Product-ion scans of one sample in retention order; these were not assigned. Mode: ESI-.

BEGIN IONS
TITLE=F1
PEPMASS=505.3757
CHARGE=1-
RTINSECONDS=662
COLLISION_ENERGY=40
59.0125 999
301.7728 49
301.8143 23
445.3510 88
END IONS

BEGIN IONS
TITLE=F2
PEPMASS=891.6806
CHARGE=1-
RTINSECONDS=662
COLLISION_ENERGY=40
120.9731 103
301.7842 216
691.8897 137
699.5627 999
741.6060 615
831.6599 437
END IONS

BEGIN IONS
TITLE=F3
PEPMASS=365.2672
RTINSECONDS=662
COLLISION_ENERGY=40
59.0128 280
86.0170 72
283.2641 999
297.1533 159
301.7974 130
309.6964 70
356.4271 74
365.2682 200
END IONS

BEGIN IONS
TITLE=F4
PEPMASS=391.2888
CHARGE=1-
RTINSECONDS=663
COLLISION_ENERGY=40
59.0125 999
END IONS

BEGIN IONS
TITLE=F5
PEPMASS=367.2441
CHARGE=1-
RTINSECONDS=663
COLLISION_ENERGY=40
117.9847 192
194.8967 188
202.9860 306
217.0012 189
238.0934 173
283.2628 245
301.7963 999
END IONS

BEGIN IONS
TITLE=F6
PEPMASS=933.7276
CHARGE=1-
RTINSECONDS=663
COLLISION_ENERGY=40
112.9867 93
301.7748 155
471.2308 96
537.2260 94
709.4952 106
741.6114 999
873.7047 271
END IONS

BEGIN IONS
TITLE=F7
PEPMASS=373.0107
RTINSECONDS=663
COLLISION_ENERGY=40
58.9550 116
59.0125 999
61.9872 182
86.0171 164
126.9999 739
141.0155 753
154.8881 125
201.0118 146
301.8007 163
318.6912 140
331.2693 247
END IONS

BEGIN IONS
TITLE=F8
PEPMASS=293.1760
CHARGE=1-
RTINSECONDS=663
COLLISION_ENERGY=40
71.0126 69
79.9563 57
96.9590 307
136.0885 224
177.0917 50
192.1149 217
193.1594 488
205.1235 70
220.1466 512
221.1543 999
236.1053 693
249.1853 155
274.8805 32
293.1774 619
END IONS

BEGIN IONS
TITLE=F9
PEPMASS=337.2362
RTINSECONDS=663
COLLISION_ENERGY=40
59.0128 241
96.9593 160
111.9995 49
122.8613 62
131.1602 53
255.2322 999
301.7947 99
END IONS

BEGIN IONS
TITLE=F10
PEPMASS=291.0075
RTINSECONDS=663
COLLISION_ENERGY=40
59.0126 999
61.9871 255
79.9564 207
126.9999 845
141.0154 431
END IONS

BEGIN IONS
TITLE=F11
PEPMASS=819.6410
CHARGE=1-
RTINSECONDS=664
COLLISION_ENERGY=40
70.9780 205
301.8033 354
456.1191 230
627.5175 999
743.4426 195
759.6136 518
END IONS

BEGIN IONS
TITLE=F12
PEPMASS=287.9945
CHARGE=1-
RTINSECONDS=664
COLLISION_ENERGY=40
59.0126 999
97.8580 52
140.0423 45
166.9435 43
203.9720 58
227.9732 58
END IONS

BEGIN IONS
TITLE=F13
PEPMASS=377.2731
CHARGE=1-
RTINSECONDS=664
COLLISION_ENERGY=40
61.9876 759
83.9409 610
95.9250 577
105.0088 595
195.0928 639
301.7986 999
END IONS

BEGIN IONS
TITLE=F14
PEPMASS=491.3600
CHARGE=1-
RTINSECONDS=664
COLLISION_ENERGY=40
60.0187 385
72.2865 404
75.5677 406
79.1894 396
82.7741 413
88.4160 384
157.3931 379
301.7912 999
465.7245 506
END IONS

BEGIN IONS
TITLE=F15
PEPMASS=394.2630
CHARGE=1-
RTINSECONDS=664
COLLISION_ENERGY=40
59.0128 425
61.9871 999
138.8901 148
181.9902 141
301.7827 657
309.1779 162
312.1732 193
END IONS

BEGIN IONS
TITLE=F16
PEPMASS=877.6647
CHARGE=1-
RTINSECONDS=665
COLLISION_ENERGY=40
119.8368 330
699.5576 999
741.6042 500
831.6600 456
END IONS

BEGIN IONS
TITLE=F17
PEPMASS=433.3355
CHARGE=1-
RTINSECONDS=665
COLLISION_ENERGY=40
59.0126 999
86.0182 65
207.8419 50
283.2640 77
301.7863 136
END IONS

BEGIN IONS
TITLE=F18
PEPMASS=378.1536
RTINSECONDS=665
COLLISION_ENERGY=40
61.9871 999
106.9658 80
122.8683 77
184.1009 74
193.1594 119
217.7877 99
220.1470 288
221.1542 654
236.1048 420
275.1681 82
288.2793 81
293.1792 245
301.8029 97
378.1530 618
END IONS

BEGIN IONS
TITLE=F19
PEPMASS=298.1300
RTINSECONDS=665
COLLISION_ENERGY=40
55.8932 61
56.0488 47
60.9737 329
89.8885 56
166.0322 158
181.1007 56
182.0291 58
183.0106 75
184.0147 92
184.0428 999
290.7812 60
END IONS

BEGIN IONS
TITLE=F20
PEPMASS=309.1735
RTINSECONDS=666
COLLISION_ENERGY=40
59.9166 62
72.9243 68
96.9590 619
180.1021 65
227.2005 123
301.7889 75
309.1743 999
END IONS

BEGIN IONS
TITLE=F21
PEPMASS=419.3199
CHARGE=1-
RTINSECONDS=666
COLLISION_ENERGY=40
59.0125 999
110.9936 128
255.2317 180
301.7737 177
305.8882 140
END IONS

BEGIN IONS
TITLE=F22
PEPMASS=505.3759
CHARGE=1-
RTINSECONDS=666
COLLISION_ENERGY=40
59.0125 999
301.7767 24
301.8102 25
331.2674 23
445.3551 78
END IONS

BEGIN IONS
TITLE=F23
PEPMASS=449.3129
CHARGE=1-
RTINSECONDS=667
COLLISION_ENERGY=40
66.9757 829
68.3362 839
70.3730 833
77.4247 763
88.6410 895
89.3060 827
91.7251 964
114.8752 867
120.5699 871
160.7521 864
180.9770 999
250.4697 918
END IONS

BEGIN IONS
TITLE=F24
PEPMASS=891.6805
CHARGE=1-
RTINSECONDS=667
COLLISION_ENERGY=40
129.9609 131
197.8291 159
301.7939 330
388.8690 174
388.9241 168
647.5045 159
699.5618 999
741.6080 634
831.6597 760
842.2168 180
END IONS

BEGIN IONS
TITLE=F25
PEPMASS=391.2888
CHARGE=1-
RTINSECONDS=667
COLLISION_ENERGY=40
59.0125 999
301.7930 21
331.2679 23
END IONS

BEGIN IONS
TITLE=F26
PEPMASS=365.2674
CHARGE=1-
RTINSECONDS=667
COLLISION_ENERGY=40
59.0126 204
78.9142 48
105.1012 41
176.0386 50
283.2642 999
290.8392 48
297.1519 89
301.7856 74
365.2681 248
END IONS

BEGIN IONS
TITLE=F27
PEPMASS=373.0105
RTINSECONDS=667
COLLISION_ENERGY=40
59.0126 812
88.0902 110
127.0002 999
141.0162 648
161.9669 147
301.7855 607
327.6842 103
331.2667 130
341.2383 99
END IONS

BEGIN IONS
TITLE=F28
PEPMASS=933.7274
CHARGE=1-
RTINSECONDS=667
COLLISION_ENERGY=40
176.8137 110
211.9138 97
237.8095 107
301.7893 215
380.2463 118
505.9669 112
527.1173 118
741.6078 999
873.7021 286
END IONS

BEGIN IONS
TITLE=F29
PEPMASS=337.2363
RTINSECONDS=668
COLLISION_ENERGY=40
59.0127 195
96.9591 161
255.2326 999
273.7210 50
301.7863 84
337.2378 166
END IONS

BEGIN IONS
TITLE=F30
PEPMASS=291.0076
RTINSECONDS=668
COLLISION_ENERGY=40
59.0125 999
61.9871 117
79.9563 116
127.0003 809
141.0160 362
186.1510 50
283.0137 42
END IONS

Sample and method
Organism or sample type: Homo sapiens
Mass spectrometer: Thermo Q Exactive HF hybrid Orbitrap
Study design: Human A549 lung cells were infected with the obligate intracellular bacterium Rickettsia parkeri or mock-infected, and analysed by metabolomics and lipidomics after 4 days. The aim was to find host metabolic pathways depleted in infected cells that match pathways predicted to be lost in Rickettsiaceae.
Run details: material: A549 cells; strain: A549; time: 4 days; treatment: mock infection (DMEM only)
Project: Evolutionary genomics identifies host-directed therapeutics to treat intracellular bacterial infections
